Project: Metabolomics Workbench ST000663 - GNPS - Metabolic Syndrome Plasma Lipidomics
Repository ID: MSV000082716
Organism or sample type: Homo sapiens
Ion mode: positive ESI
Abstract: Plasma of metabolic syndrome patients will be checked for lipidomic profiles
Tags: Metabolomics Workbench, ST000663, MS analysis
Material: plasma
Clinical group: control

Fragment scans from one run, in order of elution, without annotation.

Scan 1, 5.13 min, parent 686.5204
Dominant (60-100%):
675.5524 / 686.5275
Major (25-60%):
184.0719 / 492.4769 / 514.4579 / 638.4549
Minor (5-25%):
413.2510 / 514.4442 / 638.4276 / 656.9840

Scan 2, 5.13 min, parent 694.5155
Dominant (60-100%):
694.5199
Minor (5-25%):
474.4694 / 492.4750 / 579.5373 / 664.9784
Trace (0-5%):
280.2477 / 448.7866 / 579.5660 / 610.3879 / 654.4332

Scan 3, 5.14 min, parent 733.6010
Dominant (60-100%):
675.5438
Major (25-60%):
184.0734
Minor (5-25%):
414.3006

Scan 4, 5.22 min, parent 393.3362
Dominant (60-100%):
149.0237 / 150.0269 / 393.3328
Major (25-60%):
151.0289
Minor (5-25%):
167.0341 / 168.0361 / 169.0391 / 262.1516 / 280.1604 / 281.1660

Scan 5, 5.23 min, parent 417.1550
Dominant (60-100%):
417.1559
Minor (5-25%):
229.0050 / 234.9140 / 313.0110 / 335.1553 / 357.2436 / 361.0892 / 386.7643
Trace (0-5%):
57.0725 / 348.2460

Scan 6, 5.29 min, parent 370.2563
Dominant (60-100%):
370.2571
Minor (5-25%):
162.9487 / 180.9570 / 240.0260 / 262.2512 / 361.2531
Trace (0-5%):
86.0993 / 136.9322 / 198.9675 / 222.0260

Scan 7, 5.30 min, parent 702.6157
Dominant (60-100%):
184.0737
Major (25-60%):
185.0765
Minor (5-25%):
684.5498
Trace (0-5%):
125.0001 / 700.3054

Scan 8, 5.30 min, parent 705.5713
Dominant (60-100%):
705.5679
Major (25-60%):
184.0734
Minor (5-25%):
185.0768 / 186.0785 / 702.5645
Trace (0-5%):
187.0827 / 648.4984 / 649.4855 / 688.4004 / 703.5858

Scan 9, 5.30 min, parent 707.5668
Dominant (60-100%):
707.5664
Minor (5-25%):
524.5002 / 648.4938
Trace (0-5%):
184.0754 / 185.0787 / 494.4892 / 500.4758 / 518.4927 / 648.5314

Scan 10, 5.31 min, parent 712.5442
Dominant (60-100%):
701.5613 / 712.5399
Major (25-60%):
184.0716 / 664.4590
Minor (5-25%):
500.4847 / 518.4792 / 540.4734 / 664.4879
Trace (0-5%):
125.0014 / 540.4955

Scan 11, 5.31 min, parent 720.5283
Dominant (60-100%):
720.5326
Minor (5-25%):
500.4842 / 518.4902 / 690.9975
Trace (0-5%):
184.0749 / 280.2643 / 346.0095 / 461.7861 / 680.4290 / 718.2194

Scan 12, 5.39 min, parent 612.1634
Dominant (60-100%):
281.0514 / 297.0861 / 355.0683 / 612.1605
Major (25-60%):
223.0642 / 299.0605 / 595.1321
Minor (5-25%):
209.0035 / 225.0415 / 595.1646

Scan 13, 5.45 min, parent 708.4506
Dominant (60-100%):
708.4451
Major (25-60%):
88.1131
Minor (5-25%):
184.0745 / 488.4790 / 593.5136 / 621.3585 / 678.9991
Trace (0-5%):
280.2618 / 455.7929 / 593.4910

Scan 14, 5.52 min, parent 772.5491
Dominant (60-100%):
772.5464
Minor (5-25%):
184.0726 / 712.5433
Trace (0-5%):
529.4809 / 653.4503 / 711.5242 / 713.4756 / 737.5291 / 741.0108 / 770.1009

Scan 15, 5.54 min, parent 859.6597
Dominant (60-100%):
413.2665 / 859.6583
Minor (5-25%):
184.0722 / 469.3689
Trace (0-5%):
411.9542 / 799.5402

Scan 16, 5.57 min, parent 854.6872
Dominant (60-100%):
391.2839
Major (25-60%):
429.3759
Minor (5-25%):
149.0235 / 167.0333 / 279.1585 / 854.6939
Trace (0-5%):
408.3108 / 447.3445 / 447.3808 / 810.4928

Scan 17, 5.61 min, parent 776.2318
Dominant (60-100%):
776.2333
Major (25-60%):
355.0700 / 371.1028 / 445.1194
Minor (5-25%):
281.0511 / 341.0204 / 429.0887 / 503.1066 / 730.5389 / 741.2020

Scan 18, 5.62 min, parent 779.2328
Dominant (60-100%):
779.2347
Minor (5-25%):
184.0737 / 355.0689 / 357.0660 / 371.1050 / 372.1021 / 373.1031 / 432.0889 / 744.1988 / 752.5241

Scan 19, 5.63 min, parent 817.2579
Dominant (60-100%):
817.2615
Major (25-60%):
730.5398
Minor (5-25%):
59.0614 / 184.0735 / 219.1772 / 688.3917 / 752.5146 / 765.0317 / 786.9879 / 800.5306

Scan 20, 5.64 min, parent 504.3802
Dominant (60-100%):
504.3830
Minor (5-25%):
156.1382 / 220.1107 / 238.1170 / 325.3033 / 422.4009
Trace (0-5%):
98.1004 / 138.1279 / 180.0773 / 325.3343

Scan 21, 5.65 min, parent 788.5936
Dominant (60-100%):
730.5372
Major (25-60%):
788.5897
Minor (5-25%):
184.0734

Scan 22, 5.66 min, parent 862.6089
Dominant (60-100%):
804.5547
Major (25-60%):
845.5576 / 862.5999
Minor (5-25%):
184.0712 / 219.1753 / 220.1769 / 520.5034 / 585.5262 / 789.4863
Trace (0-5%):
845.5316

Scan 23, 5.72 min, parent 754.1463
Dominant (60-100%):
184.0741
Minor (5-25%):
694.4358
Trace (0-5%):
86.0986 / 124.9993 / 570.4599

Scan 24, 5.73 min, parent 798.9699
Dominant (60-100%):
184.0723 / 391.2847
Major (25-60%):
483.3803
Minor (5-25%):
149.0237 / 167.0369 / 279.1582 / 507.3621 / 763.6509
Trace (0-5%):
780.5331 / 795.9944

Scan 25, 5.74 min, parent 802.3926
Dominant (60-100%):
219.1751
Major (25-60%):
220.1783
Minor (5-25%):
784.5230 / 785.5308
Trace (0-5%):
203.1438

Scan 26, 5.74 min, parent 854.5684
Dominant (60-100%):
854.5663
Major (25-60%):
577.5197
Minor (5-25%):
184.0732 / 837.5508
Trace (0-5%):
573.4829 / 671.4940 / 794.4957 / 795.5007 / 801.5571 / 851.8007

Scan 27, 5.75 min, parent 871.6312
Dominant (60-100%):
871.6220
Minor (5-25%):
88.1134 / 756.5527
Trace (0-5%):
88.0773 / 184.0718 / 703.5656 / 725.5585 / 756.5778 / 784.5844 / 811.4706

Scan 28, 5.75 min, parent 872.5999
Dominant (60-100%):
872.5930
Major (25-60%):
88.1143
Minor (5-25%):
89.1162 / 476.3198 / 502.3455 / 757.5377 / 757.5651 / 812.5002
Trace (0-5%):
88.0781 / 575.5071

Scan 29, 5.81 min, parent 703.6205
Dominant (60-100%):
184.0742
Minor (5-25%):
125.0008 / 184.9631 / 685.5648 / 701.3167
Trace (0-5%):
86.0986 / 184.8506 / 185.1689

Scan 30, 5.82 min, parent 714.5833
Dominant (60-100%):
703.5742
Major (25-60%):
184.0733 / 542.4907 / 666.4863
Minor (5-25%):
502.4964 / 520.5117 / 685.0205
Trace (0-5%):
573.4799 / 573.5069 / 701.2974

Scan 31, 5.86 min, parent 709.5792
Dominant (60-100%):
709.5799
Major (25-60%):
650.5106
Minor (5-25%):
184.0732 / 526.5233
Trace (0-5%):
185.0782 / 186.0766 / 187.0849 / 496.5140 / 520.4967 / 650.5531

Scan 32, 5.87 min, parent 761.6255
Dominant (60-100%):
703.5709
Minor (5-25%):
184.0735

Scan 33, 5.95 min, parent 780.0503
Dominant (60-100%):
184.0744
Major (25-60%):
757.5596 / 758.5570
Minor (5-25%):
125.0012 / 185.0742 / 596.4693 / 720.4680 / 720.4823 / 756.5539 / 759.5496

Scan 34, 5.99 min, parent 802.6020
Dominant (60-100%):
744.5566
Major (25-60%):
184.0744 / 219.1757
Minor (5-25%):
220.1783 / 619.4711 / 743.4672 / 785.5372
Trace (0-5%):
502.3470 / 782.5671 / 800.0232

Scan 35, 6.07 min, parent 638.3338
Dominant (60-100%):
621.3138
Major (25-60%):
509.1890 / 621.2900
Minor (5-25%):
215.1470 / 335.1833 / 453.1177 / 453.1310 / 565.2440 / 565.2647 / 638.3344

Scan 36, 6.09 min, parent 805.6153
Dominant (60-100%):
805.6215
Major (25-60%):
184.0742
Minor (5-25%):
622.4907
Trace (0-5%):
124.9985 / 550.3423 / 746.4683 / 746.4918 / 782.5595 / 784.5790 / 787.6049

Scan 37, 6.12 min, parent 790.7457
Dominant (60-100%):
369.3516
Major (25-60%):
184.0732 / 404.3891 / 732.5533
Minor (5-25%):
649.5179
Trace (0-5%):
386.3802 / 605.5363 / 756.5457

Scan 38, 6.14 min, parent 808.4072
Dominant (60-100%):
184.0737
Minor (5-25%):
185.0768
Trace (0-5%):
125.0001 / 186.0780 / 805.9760

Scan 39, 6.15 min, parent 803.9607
Dominant (60-100%):
782.5692 / 783.5743
Major (25-60%):
184.0737
Minor (5-25%):
185.0766
Trace (0-5%):
413.2631 / 784.5679

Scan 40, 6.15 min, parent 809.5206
Dominant (60-100%):
184.0737
Minor (5-25%):
185.0776 / 186.0782
Trace (0-5%):
125.0014 / 807.0054

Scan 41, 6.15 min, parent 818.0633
Dominant (60-100%):
184.0739 / 759.5760
Major (25-60%):
806.5638 / 807.5726
Minor (5-25%):
645.4899 / 784.5753 / 808.5814 / 809.5925 / 810.5756 / 818.0638

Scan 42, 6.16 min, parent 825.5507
Dominant (60-100%):
825.5438
Minor (5-25%):
478.3327 / 550.3312 / 806.5629 / 808.5624
Trace (0-5%):
184.0727 / 623.5211 / 697.4286 / 783.5740 / 807.5703

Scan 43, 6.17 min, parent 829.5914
Dominant (60-100%):
646.4905 / 770.4797
Minor (5-25%):
184.0739 / 624.5107 / 645.4885 / 769.4754 / 806.5547 / 807.5930 / 808.5721 / 811.6509

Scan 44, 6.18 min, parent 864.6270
Dominant (60-100%):
806.5662
Minor (5-25%):
184.0736 / 540.5331 / 864.6179
Trace (0-5%):
522.5086 / 679.5772 / 804.5385

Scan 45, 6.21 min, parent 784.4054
Dominant (60-100%):
184.0744
Minor (5-25%):
185.0771
Trace (0-5%):
86.0978 / 125.0003 / 186.0784

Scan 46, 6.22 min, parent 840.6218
Dominant (60-100%):
782.5700
Minor (5-25%):
184.0742 / 840.6162
Trace (0-5%):
502.3318 / 780.5574

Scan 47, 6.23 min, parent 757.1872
Dominant (60-100%):
184.0728
Minor (5-25%):
124.9996 / 185.0798
Trace (0-5%):
738.5933

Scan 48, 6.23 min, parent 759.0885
Dominant (60-100%):
184.0737
Minor (5-25%):
125.0006 / 756.1357
Trace (0-5%):
86.0981 / 184.9626 / 496.3405

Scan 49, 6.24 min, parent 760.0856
Dominant (60-100%):
184.0737
Major (25-60%):
185.0765
Minor (5-25%):
125.0005 / 757.1363
Trace (0-5%):
86.0981

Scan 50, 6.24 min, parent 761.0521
Dominant (60-100%):
184.0738
Major (25-60%):
185.0766
Minor (5-25%):
186.0782
Trace (0-5%):
86.0979 / 125.0000 / 758.1367

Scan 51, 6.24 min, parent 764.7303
Dominant (60-100%):
579.5358 / 623.5046
Trace (0-5%):
184.0732

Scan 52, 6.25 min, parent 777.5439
Dominant (60-100%):
777.5445
Minor (5-25%):
184.0741 / 478.3303 / 502.3114 / 502.3354 / 575.5037 / 649.4159
Trace (0-5%):
760.6185 / 761.5464 / 775.0405

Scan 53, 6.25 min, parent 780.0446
Dominant (60-100%):
758.5680 / 759.5735
Major (25-60%):
184.0737
Minor (5-25%):
760.5776
Trace (0-5%):
185.0760

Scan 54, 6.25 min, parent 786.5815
Dominant (60-100%):
786.5841
Minor (5-25%):
184.0735 / 185.0779
Trace (0-5%):
125.0001 / 186.0780 / 187.0808 / 784.1005

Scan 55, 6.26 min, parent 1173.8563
Dominant (60-100%):
758.5661 / 782.5684
Major (25-60%):
759.5749 / 783.5693 / 1173.8441
Minor (5-25%):
184.0741 / 780.5505 / 806.5749 / 808.6030 / 830.5679

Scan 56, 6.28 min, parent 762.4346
Dominant (60-100%):
184.0736
Major (25-60%):
185.0764 / 186.0774
Minor (5-25%):
187.0810 / 758.5724 / 759.5591
Trace (0-5%):
86.0973 / 124.9981

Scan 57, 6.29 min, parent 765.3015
Dominant (60-100%):
579.5329
Major (25-60%):
580.5385 / 623.5035 / 624.5068
Trace (0-5%):
184.0744 / 327.2895 / 758.5688

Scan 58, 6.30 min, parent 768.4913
Dominant (60-100%):
758.5693 / 759.5725 / 760.5757
Major (25-60%):
184.0735
Minor (5-25%):
579.5331
Trace (0-5%):
185.0762 / 761.5776

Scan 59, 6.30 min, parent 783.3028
Dominant (60-100%):
184.0736
Trace (0-5%):
86.0978 / 124.9997 / 185.0765

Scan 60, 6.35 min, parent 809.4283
Dominant (60-100%):
184.0737
Minor (5-25%):
185.0765
Trace (0-5%):
125.0000 / 806.9813
